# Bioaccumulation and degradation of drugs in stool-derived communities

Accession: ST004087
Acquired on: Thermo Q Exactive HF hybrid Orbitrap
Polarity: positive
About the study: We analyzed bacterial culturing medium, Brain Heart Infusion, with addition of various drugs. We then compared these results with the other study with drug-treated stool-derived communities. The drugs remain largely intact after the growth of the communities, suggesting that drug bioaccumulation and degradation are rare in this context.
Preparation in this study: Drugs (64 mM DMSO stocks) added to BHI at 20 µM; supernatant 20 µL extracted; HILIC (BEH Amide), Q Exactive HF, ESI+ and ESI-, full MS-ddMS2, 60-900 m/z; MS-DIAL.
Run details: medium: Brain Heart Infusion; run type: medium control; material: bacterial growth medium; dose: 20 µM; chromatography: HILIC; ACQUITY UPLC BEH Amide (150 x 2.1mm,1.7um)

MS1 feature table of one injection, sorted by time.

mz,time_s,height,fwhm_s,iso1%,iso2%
282.192,125,1.0e6,2,-,-
238.119,125,9.0e5,2,-,-
106.087,125,7.8e5,3,-,-
414.223,125,7.7e5,3,-,-
532.313,125,7.7e5,3,30,-
150.066,125,4.8e5,3,-,-
385.208,125,4.3e5,12,-,-
288.101,125,4.2e5,3,-,-
126.091,125,3.8e5,3,-,-
232.129,125,3.4e5,3,-,-
314.092,125,4.0e6,2,13,-
273.127,125,2.5e6,2,12,-
377.146,125,2.4e6,2,17,-
319.166,125,1.5e6,3,21,-
172.097,125,1.3e6,3,-,-
415.292,125,8.4e5,5,24,-
270.218,125,8.4e5,2,-,-
285.156,125,7.7e5,2,-,-
143.118,125,6.9e5,3,-,-
708.430,125,6.2e5,3,-,-
172.108,125,4.8e5,4,-,-
388.292,126,1.8e6,3,-,-
176.128,126,1.5e6,2,-,-
252.182,126,1.2e6,2,-,-
337.224,126,9.1e5,3,-,-
447.260,126,6.4e5,8,-,-
280.166,126,6.3e5,2,-,-
90.092,126,5.9e5,4,-,-
205.097,126,5.2e5,2,-,-
643.381,126,5.2e5,2,-,-
304.202,126,4.8e5,2,-,-
768.522,126,4.2e5,2,-,-
244.129,126,3.8e5,3,-,-
742.449,126,3.6e5,3,-,-
498.293,126,3.5e5,2,-,-
132.113,126,4.5e6,2,-,-
485.345,126,3.9e6,3,24,-
199.144,126,1.5e6,4,-,-
159.113,126,1.4e6,3,-,-
215.139,126,1.3e6,3,-,-
147.076,126,1.0e6,2,-,-
449.274,126,8.8e5,3,-,-
226.155,126,7.5e5,2,-,-
247.129,126,7.2e5,5,-,-
218.139,126,7.0e5,2,-,-
150.058,126,5.3e5,17,-,-
355.186,126,5.2e5,5,-,-
459.263,126,3.8e5,9,-,-
564.351,126,2.1e6,2,-,-
213.087,126,1.3e6,3,-,-
739.413,126,1.1e6,2,-,-
301.223,126,9.8e5,2,-,-
154.097,126,7.3e5,2,-,-
89.060,126,4.9e5,26,-,-
102.055,126,4.0e5,12,-,-
130.050,126,3.5e5,16,-,-
407.239,127,3.7e6,4,18,-
231.116,127,3.4e6,9,-,-
503.200,127,2.5e6,2,-,-
110.072,127,2.4e6,3,-,-
256.202,127,1.3e6,2,-,-
335.044,127,1.2e6,2,-,-
443.250,127,1.1e6,3,-,-
673.319,127,1.0e6,3,34,-
576.350,127,1.0e6,3,-,-
217.108,127,6.0e5,2,-,-
302.523,127,5.6e5,4,-,-
134.118,127,5.4e5,3,-,-
293.233,127,5.2e5,2,-,-
205.109,127,5.0e5,2,-,-
249.160,127,4.1e5,5,-,-
154.074,127,3.5e5,4,-,-
562.335,127,2.0e6,2,24,-
649.332,127,1.2e6,4,40,-
82.054,127,8.8e5,2,-,-
70.066,127,5.4e5,2,-,-
226.118,127,5.3e5,3,-,-
465.247,127,5.0e5,3,-,-
482.297,127,4.2e5,3,-,-
81.046,127,3.7e5,5,-,-
238.191,128,2.6e6,3,-,-
300.155,128,2.4e6,3,-,-
150.077,128,1.1e6,2,-,-
287.171,128,9.4e5,2,-,-
233.103,128,7.8e5,2,-,-
544.313,128,7.5e5,2,-,-
185.092,128,6.1e5,3,-,-
261.145,128,6.1e5,6,-,-
387.260,128,5.4e5,3,-,-
305.150,128,3.7e5,2,-,-
92.037,128,3.7e5,22,-,-
143.081,128,3.6e5,3,-,-
357.229,128,4.2e6,2,-,-
140.090,128,4.2e6,2,11,-
195.161,128,3.6e6,2,14,-
169.097,128,2.7e6,2,-,-
344.182,128,1.7e6,2,-,-
207.113,128,1.2e6,2,-,-
431.232,128,9.0e5,5,-,-
694.413,128,8.9e5,2,-,-
314.179,128,8.7e5,4,-,-
350.207,128,8.7e5,3,-,-
790.413,128,8.2e5,7,53,-
159.092,128,7.4e5,2,-,-
69.705,128,7.0e5,4,-,-
394.234,128,6.7e5,3,-,-
137.071,128,6.3e5,3,-,-
386.276,128,5.7e5,5,-,-
69.706,128,4.6e5,4,-,-
266.102,128,4.0e5,2,-,-
210.124,128,3.9e5,6,-,-
358.209,128,3.4e5,2,-,-
304.177,129,4.7e6,2,-,-
324.146,129,3.9e6,2,-,-
83.050,129,3.4e6,2,-,-
297.127,129,3.2e6,2,13,-
224.176,129,3.0e6,2,-,-
528.249,129,2.2e6,2,-,-
271.189,129,8.4e5,2,-,-
67.547,129,8.3e5,2,-,-
364.224,129,6.5e5,2,-,-
273.145,129,6.5e5,2,-,-
67.548,129,5.8e5,2,-,-
361.198,129,5.2e5,7,-,-
289.166,129,5.1e5,4,-,-
275.106,129,4.9e5,2,-,-
282.182,129,4.5e5,4,-,-
497.345,129,4.4e5,3,-,-
98.072,129,4.3e5,2,-,-
589.344,129,3.7e5,2,-,-
214.107,129,8.7e5,3,-,-
118.098,129,8.6e5,2,-,-
754.450,129,6.8e5,2,-,-
680.398,129,6.1e5,3,-,-
396.224,129,5.6e5,3,-,-
176.082,129,4.0e5,2,-,-
238.155,129,3.5e5,9,-,-
294.167,129,1.4e6,2,-,-
479.287,129,7.4e5,2,-,-
158.154,129,3.5e5,5,-,-
157.134,129,3.5e5,3,-,-
235.108,130,4.1e6,3,-,-
293.172,130,2.5e6,2,-,-
257.101,130,1.8e6,2,-,-
234.113,130,1.2e6,2,-,-
202.155,130,1.1e6,3,-,-
76.076,130,1.1e6,3,-,-
550.335,130,9.8e5,3,25,-
549.340,130,9.7e5,2,-,-
117.102,130,9.2e5,2,-,-
513.269,130,9.1e5,2,-,-
273.074,130,7.3e5,4,-,-
673.403,130,7.1e5,2,-,-
207.124,130,6.5e5,3,-,-
82.054,130,6.5e5,3,-,-
217.155,130,6.0e5,5,-,-
346.161,130,6.0e5,2,-,-
507.209,130,4.9e5,5,-,-
271.140,130,4.5e5,4,-,-
725.398,130,3.8e6,2,31,-
158.097,130,9.7e5,2,-,-
235.145,130,9.2e5,3,-,-
374.276,130,8.0e5,2,-,-
224.151,130,6.4e5,2,-,-
253.118,130,6.2e5,5,-,-
401.218,130,4.5e5,2,-,-
445.302,130,4.0e5,7,-,-
546.327,130,3.8e5,2,-,-
292.118,130,3.5e5,3,-,-
631.320,131,3.4e6,2,32,-
524.344,131,3.0e6,3,28,-
386.168,131,2.9e6,2,-,-
581.366,131,2.0e6,2,31,-
173.128,131,1.6e6,3,-,-
326.171,131,1.4e6,7,19,-
126.066,131,1.3e6,3,-,-
657.397,131,1.2e6,3,40,-
253.154,131,5.9e5,3,-,-
732.466,131,4.8e5,2,-,-
220.108,131,4.4e5,3,-,-
170.081,131,4.3e5,3,-,-
415.219,131,4.0e5,3,-,-
145.097,131,3.9e5,2,-,-
267.116,131,3.8e5,2,-,-
276.171,131,4.3e6,2,-,-
393.236,131,3.6e6,2,-,-
221.103,131,3.0e6,2,-,-
229.155,131,1.5e6,4,-,-
282.156,131,1.4e6,2,-,-
399.260,131,1.2e6,6,-,-
422.240,131,1.1e6,2,-,-
114.091,131,1.1e6,7,-,-
433.245,131,9.9e5,3,-,-
315.192,131,8.9e5,2,-,-
413.276,131,8.2e5,3,-,-
602.366,131,7.9e5,2,-,-
461.243,131,7.6e5,3,-,-
419.190,131,6.9e5,2,-,-
289.224,131,6.2e5,2,-,-
60.546,131,5.6e5,2,-,-
